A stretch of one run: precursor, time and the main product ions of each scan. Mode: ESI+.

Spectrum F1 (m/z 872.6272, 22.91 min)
309.2779 (100);
133.0856 (10);
177.1117 (2);
353.3048 (2);
335.2932 (1)

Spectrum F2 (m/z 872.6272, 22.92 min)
855.6727 (100);
309.2763 (48);
812.6456 (7);
854.6793 (6);
687.7032 (5);
353.3955 (5);
441.2905 (4);
811.6908 (2);
485.3622 (2);
335.3105 (2);
547.3792 (2);
397.2753 (2);
767.7322 (1)

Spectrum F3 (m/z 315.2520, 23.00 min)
199.0699 (100);
101.0394 (69);
99.1212 (50);
217.1297 (15);
57.0189 (13);
297.2809 (10);
231.2782 (6);
241.2142 (4);
259.2291 (3);
279.3201 (2);
245.2526 (1)

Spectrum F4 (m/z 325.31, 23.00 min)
325.3071 (100);
109.1009 (66);
123.1166 (60);
95.0851 (35);
137.1323 (33);
151.1478 (32);
307.2987 (31);
111.1165 (29);
165.1635 (28);
97.1007 (23);
191.1792 (20);
149.1322 (19);
163.1481 (16);
289.2888 (15);
177.1638 (14);
205.1946 (14);
125.1322 (13);
99.0801 (13)

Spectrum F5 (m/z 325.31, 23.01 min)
307.2814 (100);
289.2885 (38);
165.1653 (18);
151.1337 (12);
123.1148 (12);
109.0965 (10);
191.1902 (9);
193.1981 (9);
179.1982 (8);
137.1124 (7);
251.1011 (6);
99.0780 (6);
205.1927 (5);
95.0763 (5);
125.1064 (5);
111.1213 (5);
183.2089 (5);
177.1793 (4)

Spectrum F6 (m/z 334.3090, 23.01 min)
334.3093 (100);
141.1272 (35);
127.1115 (32);
109.1009 (20);
155.1428 (19);
95.0850 (17);
316.2992 (17);
180.1744 (16);
169.1584 (16);
306.3149 (16);
123.1166 (15);
194.1900 (10);
204.1740 (7);
190.1586 (5);
138.1277 (5);
218.1897 (5);
124.1118 (5);
208.2056 (4)

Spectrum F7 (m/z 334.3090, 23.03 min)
316.3027 (100);
141.1341 (22);
208.1915 (18);
194.2119 (14);
127.0686 (12);
180.1790 (10);
168.1073 (9);
204.1774 (7);
218.1571 (7);
154.0970 (7);
232.1878 (5);
317.0106 (5);
306.3349 (5);
109.0864 (4);
123.1366 (4);
222.1772 (4);
246.2226 (4);
236.2035 (3)

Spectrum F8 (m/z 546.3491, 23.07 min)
487.3197 (100);
529.4393 (10);
528.5095 (8);
488.4276 (3);
427.3578 (2);
511.4628 (2);
501.4178 (2);
527.8413 (1);
483.3742 (1)

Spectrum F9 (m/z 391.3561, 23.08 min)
391.3555 (100);
109.1008 (37);
123.1165 (30);
151.1478 (22);
97.1007 (18);
137.1322 (17);
149.0230 (16);
95.0850 (15);
111.1164 (15);
97.0643 (13);
125.0957 (11);
149.1322 (11);
123.0801 (9);
165.1635 (8);
191.1792 (7);
121.1009 (6);
125.1320 (6);
127.1113 (6)

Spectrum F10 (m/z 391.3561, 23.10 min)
373.3285 (100);
279.0664 (35);
149.0677 (33);
191.2296 (17);
195.1067 (17);
123.1299 (15);
109.1445 (15);
151.1603 (14);
167.1010 (10);
335.1743 (10);
355.3470 (10);
333.2869 (9);
251.2617 (9);
374.3380 (8);
113.0609 (8);
133.0688 (8);
125.1416 (8);
137.1363 (7)

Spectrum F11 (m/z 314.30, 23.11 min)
296.2628 (100);
297.2751 (24);
267.2750 (5);
109.0838 (4);
249.2887 (3);
111.0979 (3);
137.0082 (3);
123.1516 (2);
135.1431 (2);
240.2400 (2);
121.1508 (2);
269.2950 (1);
259.2027 (1);
268.1536 (1);
257.3227 (1);
225.2260 (1);
260.2759 (1);
149.1409 (1)

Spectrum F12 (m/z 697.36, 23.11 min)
309.2780 (100);
310.2815 (55);
133.0856 (11);
177.1118 (3);
102.1270 (2);
353.3051 (2);
134.0884 (1);
199.1305 (1);
639.3115 (1);
354.3059 (1)

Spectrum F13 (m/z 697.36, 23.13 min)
680.4857 (100);
679.4809 (46);
309.2585 (26);
310.2705 (19);
323.3739 (3);
637.4863 (3);
610.4800 (2);
639.4067 (2);
283.3210 (2);
655.3521 (1);
441.2780 (1);
442.4286 (1);
636.3782 (1);
353.2195 (1);
638.4001 (1)

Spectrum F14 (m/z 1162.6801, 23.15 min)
526.5920 (100);
1144.9690 (90);
1145.8885 (27);
1094.3453 (26);
1044.6289 (20);
965.7227 (20);
1104.8136 (20);
1128.0193 (19);
1137.5503 (18);
1113.1022 (17);
943.1109 (16);
859.7466 (16);
1016.8944 (16);
759.5361 (16);
975.6446 (15);
626.6245 (15);
865.6301 (15);
309.1966 (14)

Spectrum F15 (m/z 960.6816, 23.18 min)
943.6395 (100);
309.2443 (43);
900.6828 (17);
960.6691 (8);
353.2445 (6);
441.2467 (5);
899.8151 (4);
335.2992 (3);
942.3865 (3);
635.4178 (2);
855.6243 (2);
227.1904 (2);
529.2926 (2);
485.4534 (2);
944.6539 (1);
397.2286 (1);
573.5093 (1)

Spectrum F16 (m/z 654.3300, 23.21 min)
581.2410 (100);
637.3033 (31);
525.1817 (18);
393.0855 (7);
649.6643 (6);
222.1862 (5);
164.0903 (5);
119.1554 (5);
300.1513 (5);
271.1564 (5);
644.1658 (5);
405.9986 (5);
253.2832 (4)

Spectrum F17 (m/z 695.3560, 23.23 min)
678.5222 (100);
687.0540 (84);
635.6329 (37);
639.4199 (23);
677.2419 (15);
311.3817 (15);
283.2754 (10);
637.4689 (5);
506.4157 (5);
665.2957 (4);
475.5020 (4);
369.3064 (4);
594.5773 (4);
549.7566 (4);
310.3313 (3);
634.9923 (3);
284.3182 (3);
381.3926 (3)

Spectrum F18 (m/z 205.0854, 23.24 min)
149.0863 (100);
135.1036 (55);
163.1812 (17);
177.2141 (8);
164.1631 (2);
83.0351 (2);
56.9769 (2);
69.0051 (2);
145.0489 (2);
123.0457 (1);
188.1795 (1)

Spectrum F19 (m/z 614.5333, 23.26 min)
502.4400 (100);
614.5405 (72);
475.4091 (28);
596.5166 (23);
460.4507 (9);
503.3957 (9);
597.5274 (6);
140.1023 (5);
599.4738 (3);
476.5243 (3);
363.2873 (2);
542.5284 (2);
389.3197 (1)

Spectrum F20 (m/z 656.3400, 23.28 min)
639.3694 (100);
611.5416 (11);
638.6317 (11);
580.5625 (4);
621.5015 (2);
593.5139 (2);
598.5499 (1);
640.2354 (1);
637.4638 (1);
610.5446 (1)

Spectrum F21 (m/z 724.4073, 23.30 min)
707.6310 (100);
706.6135 (49);
309.3398 (44);
715.5790 (41);
716.2475 (31);
310.2980 (24);
689.5596 (23);
665.6146 (17);
686.9420 (16);
679.7571 (16);
364.4070 (15);
638.6029 (14);
663.5225 (13);
648.5640 (12);
642.4579 (11);
577.3536 (11);
688.9032 (11);
661.4730 (11)

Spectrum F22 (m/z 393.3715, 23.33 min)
375.3394 (100);
376.2526 (51);
337.0555 (29);
151.1469 (17);
109.1205 (12);
357.3412 (11);
233.2281 (9);
191.1635 (7);
123.1152 (7);
193.1915 (6);
165.1426 (5);
281.1577 (4);
251.2932 (4);
335.2956 (3);
347.3697 (3);
337.9601 (3);
265.1814 (3);
309.2789 (3)

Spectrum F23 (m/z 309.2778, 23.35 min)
291.2722 (100);
273.2316 (21);
165.1593 (15);
151.1262 (11);
123.1196 (11);
109.0737 (10);
207.2438 (10);
263.2889 (9);
251.2328 (9);
137.1721 (9);
193.2315 (8);
179.1658 (8);
225.2112 (8);
183.1308 (7);
253.2321 (7);
233.2200 (7);
95.1163 (7);
211.2013 (7)

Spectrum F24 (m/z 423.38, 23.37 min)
405.3717 (100);
109.1009 (30);
151.1479 (25);
123.1166 (21);
387.3614 (20);
137.1323 (12);
111.1165 (11);
95.0851 (10);
97.1007 (9);
163.1480 (9);
191.1791 (8);
165.1637 (7);
177.1637 (6);
149.1323 (6);
233.2259 (6);
205.1949 (5);
139.1115 (5);
121.1008 (5)

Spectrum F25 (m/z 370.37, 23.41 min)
353.2680 (100);
352.3868 (86);
314.2666 (4);
324.3871 (4);
325.3613 (4);
335.3192 (3);
310.3826 (3);
183.1721 (3);
123.1496 (3);
267.1764 (2);
268.2866 (2);
221.2688 (2);
155.1791 (2);
106.1441 (2);
315.1550 (2);
309.3170 (2);
270.3257 (2);
334.3650 (2)

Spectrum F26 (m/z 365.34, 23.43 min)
347.3602 (100);
309.2449 (17);
123.1162 (13);
307.3051 (9);
109.0786 (7);
348.4166 (6);
205.1346 (5);
165.1864 (5);
305.3064 (5);
221.1643 (5);
319.3789 (4);
291.3130 (4);
225.2092 (4);
243.2277 (4);
207.2377 (4);
223.1689 (3);
253.2292 (3);
239.2893 (3)

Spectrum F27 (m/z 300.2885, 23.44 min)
300.2889 (100);
283.2627 (93);
282.2787 (26);
239.2363 (10);
95.0850 (10);
109.1009 (7);
123.1167 (5);
97.1007 (4);
137.1324 (3);
221.2250 (2);
111.1166 (2);
151.1478 (1)

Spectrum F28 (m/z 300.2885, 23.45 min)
283.2953 (100);
282.3421 (11);
239.3692 (1)

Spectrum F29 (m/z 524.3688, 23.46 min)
506.4281 (100);
469.1709 (26);
184.1012 (23);
507.4915 (1)

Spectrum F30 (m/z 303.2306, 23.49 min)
201.1270 (100);
303.2313 (78);
173.0957 (41);
177.0906 (13);
149.0594 (13);
219.1376 (7);
191.1063 (6);
135.0802 (4);
175.1115 (3);
149.0958 (3);
215.1427 (3);
187.1116 (2);
285.2208 (2);
129.0696 (2);
233.1532 (2);
218.1300 (1);
229.1591 (1);
145.1007 (1)

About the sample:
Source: Homo sapiens
MS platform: LTQ Orbitrap Velos
Preparation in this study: MPLEx chloroform/methanol extraction, lipid (organic) phase analysed by LC-MS/MS on LTQ Orbitrap Velos, HSS T3 column, positive mode.
Study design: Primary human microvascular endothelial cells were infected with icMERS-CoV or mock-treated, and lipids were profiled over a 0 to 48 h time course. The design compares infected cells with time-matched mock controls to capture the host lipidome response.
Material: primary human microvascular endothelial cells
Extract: MPLEx chloroform phase (lipids)
Method: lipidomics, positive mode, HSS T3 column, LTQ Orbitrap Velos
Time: 0 h
Treatment: icMERS-CoV infection
Study: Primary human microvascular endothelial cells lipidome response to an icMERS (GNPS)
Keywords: omics, lipidomics, MERS-CoV
